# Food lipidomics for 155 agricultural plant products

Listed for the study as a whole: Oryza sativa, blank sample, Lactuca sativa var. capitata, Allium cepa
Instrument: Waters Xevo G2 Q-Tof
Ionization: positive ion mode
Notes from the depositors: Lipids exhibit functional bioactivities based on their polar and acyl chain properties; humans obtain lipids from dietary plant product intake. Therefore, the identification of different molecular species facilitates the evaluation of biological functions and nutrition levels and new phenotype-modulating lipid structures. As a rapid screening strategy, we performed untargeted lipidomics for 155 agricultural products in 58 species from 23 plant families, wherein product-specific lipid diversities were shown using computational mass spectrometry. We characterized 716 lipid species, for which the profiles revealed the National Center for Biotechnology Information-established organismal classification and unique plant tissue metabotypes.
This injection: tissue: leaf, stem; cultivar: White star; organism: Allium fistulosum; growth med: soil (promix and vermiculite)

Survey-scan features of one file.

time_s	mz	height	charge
651	988.937	6.7e2	-
651	758.578	6.0e2	1
651	1275.132	3.2e2	-
651	893.525	7.4e2	-
651	1235.107	3.7e2	1
652	988.922	7.8e2	-
652	338.336	4.0e2	-
652	169.134	2.9e2	-
652	989.912	8.5e2	-
652	688.470	4.3e2	-
652	279.160	3.4e2	-
652	914.867	4.9e2	-
652	989.932	4.9e2	-
652	714.473	2.9e2	-
653	916.886	1.2e3	-
653	956.917	1.3e3	-
653	190.962	7.0e2	-
653	997.938	3.9e2	-
653	917.902	3.6e2	-
653	782.576	3.0e2	-
653	1045.738	2.9e2	-
653	170.127	1.1e3	-
653	893.546	5.0e2	-
654	1043.765	6.7e2	-
654	1046.754	4.7e2	-
654	188.957	7.3e2	-
654	981.930	4.2e2	-
654	209.082	3.4e2	-
654	996.911	5.0e2	-
654	171.148	4.2e2	-
654	1233.101	4.0e2	-
654	129.103	4.7e2	-
654	1045.794	3.9e2	-
654	866.872	2.9e2	-
654	1044.792	2.9e2	-
654	712.486	2.9e2	-
655	995.923	8.9e2	-
655	916.861	5.0e2	-
655	982.934	3.8e2	-
655	167.031	2.9e2	-
655	905.890	7.4e2	-
655	695.768	3.4e2	-
655	872.579	6.8e2	-
655	392.293	5.1e2	1
655	279.166	3.0e2	-
656	980.916	9.7e2	1
656	392.287	6.1e2	1
656	996.934	6.0e2	-
656	536.438	3.6e2	-
656	716.523	3.0e2	-
656	599.509	2.9e2	-
656	914.884	1.0e3	-
656	915.872	1.0e3	-
656	904.884	1.1e3	-
656	719.441	3.5e2	-
656	906.896	2.9e2	-
657	190.959	6.5e2	-
657	695.753	6.4e2	-
657	536.447	5.4e2	-
657	694.732	1.2e3	-
657	149.025	1.1e3	-
657	714.506	7.6e2	-
657	241.200	5.3e2	-
657	692.504	3.1e2	-
657	916.870	9.7e2	-
657	195.121	4.2e2	-
657	1247.070	4.2e2	-
657	714.490	3.3e2	-
658	188.958	7.4e2	-
658	1248.090	4.8e2	-
658	688.483	5.6e2	-
658	1233.075	4.2e2	-
658	338.347	2.9e2	-
658	694.752	8.8e2	-
658	392.287	4.2e2	-
659	171.147	3.1e2	-
659	914.870	6.7e2	-
659	536.434	3.5e2	-
660	167.036	5.5e2	-
660	427.382	5.2e2	-
660	905.908	3.2e2	-
660	871.573	1.3e3	1
660	118.086	4.0e2	-
660	279.157	3.5e2	-
660	864.856	3.3e2	-
660	893.540	4.0e2	-
660	695.451	3.8e2	-
660	689.494	4.1e2	-
660	872.593	3.7e2	-
661	758.567	4.5e2	-
661	715.512	3.6e2	-
661	712.489	6.0e2	-
661	759.580	5.2e2	-
661	714.507	4.4e2	-
661	118.090	3.3e2	-
661	1249.080	5.3e2	-
661	990.962	4.1e2	-
661	169.135	4.1e2	-
661	981.937	3.5e2	1
661	171.149	3.4e2	-
662	693.437	5.1e2	-
662	241.198	3.2e2	-
662	890.883	3.0e2	-
663	392.288	5.9e2	-
663	188.961	8.8e2	-
663	338.340	4.5e2	-
663	940.906	4.2e2	1
663	894.548	4.9e2	-
663	1068.036	3.2e2	-
663	940.929	3.0e2	-
664	118.086	4.0e2	-
664	1068.066	3.6e2	-
664	391.278	1.1e3	-
664	1040.962	3.2e2	-
664	714.506	5.7e2	-
664	782.595	4.8e2	-
664	695.467	4.2e2	-
664	893.543	4.1e2	-
664	207.161	2.8e2	-
664	1390.289	2.8e2	-
665	996.923	6.4e2	-
665	1067.026	6.7e2	-
665	690.519	6.2e2	-
665	167.034	4.8e2	-
665	536.439	4.3e2	-
665	190.961	7.3e2	-
665	872.580	6.1e2	-
665	1036.962	4.9e2	-
665	688.498	3.7e2	-
665	759.566	7.5e2	-
665	1035.957	3.4e2	-
666	940.894	5.5e2	-
666	690.498	6.3e2	-
666	1083.797	5.2e2	-
666	997.949	4.3e2	-
666	1085.796	3.4e2	-
667	871.562	7.0e2	-
667	996.957	7.6e2	-
667	1035.937	5.0e2	-
667	941.870	3.6e2	-
667	537.429	3.2e2	-
668	391.277	1.1e3	-
668	872.564	5.7e2	-
668	338.345	3.2e2	-
668	690.507	9.3e2	-
668	1035.975	4.5e2	-
668	111.091	3.2e2	-
668	1067.004	5.9e2	-
668	688.484	4.8e2	-
669	758.566	4.1e2	-
669	1067.030	7.9e2	1
669	169.130	3.0e2	-
669	782.586	3.0e2	1
669	1069.010	2.8e2	-
670	1036.961	3.9e2	-
670	893.522	3.2e2	-
670	716.523	4.0e2	-
670	188.959	1.1e3	-
670	536.448	3.6e2	-
670	207.159	3.4e2	-
671	955.882	4.5e2	-
671	1068.014	4.5e2	-
672	338.343	3.2e2	-
672	892.527	3.1e2	-
672	872.580	7.5e2	-
672	712.474	4.7e2	-
672	118.086	4.4e2	-
672	241.204	4.2e2	-
672	871.562	7.7e2	-
672	1086.015	6.8e2	-
673	1067.014	6.1e2	-
673	758.592	3.9e2	-
673	279.159	3.8e2	-
673	954.893	1.0e3	-
673	895.893	5.4e2	-
673	695.452	4.7e2	-
673	984.751	3.9e2	-
673	995.956	3.6e2	-
673	1007.885	3.6e2	-
673	897.859	3.3e2	-
673	1085.002	9.5e2	-
673	1087.010	4.2e2	-
674	1006.905	1.1e3	-
674	893.533	4.8e2	-
674	241.210	4.2e2	-
674	690.486	4.0e2	-
674	933.928	6.9e2	-
674	1066.994	4.0e2	-
674	871.576	9.7e2	-
674	1067.056	5.6e2	-
674	1126.023	4.7e2	-
674	169.133	3.3e2	-
674	920.913	3.2e2	-
674	167.035	5.5e2	-
674	981.753	5.5e2	1
674	129.103	4.7e2	-
674	758.569	4.4e2	-
674	712.495	3.9e2	-
674	620.622	2.9e2	-
675	1086.029	4.8e2	-
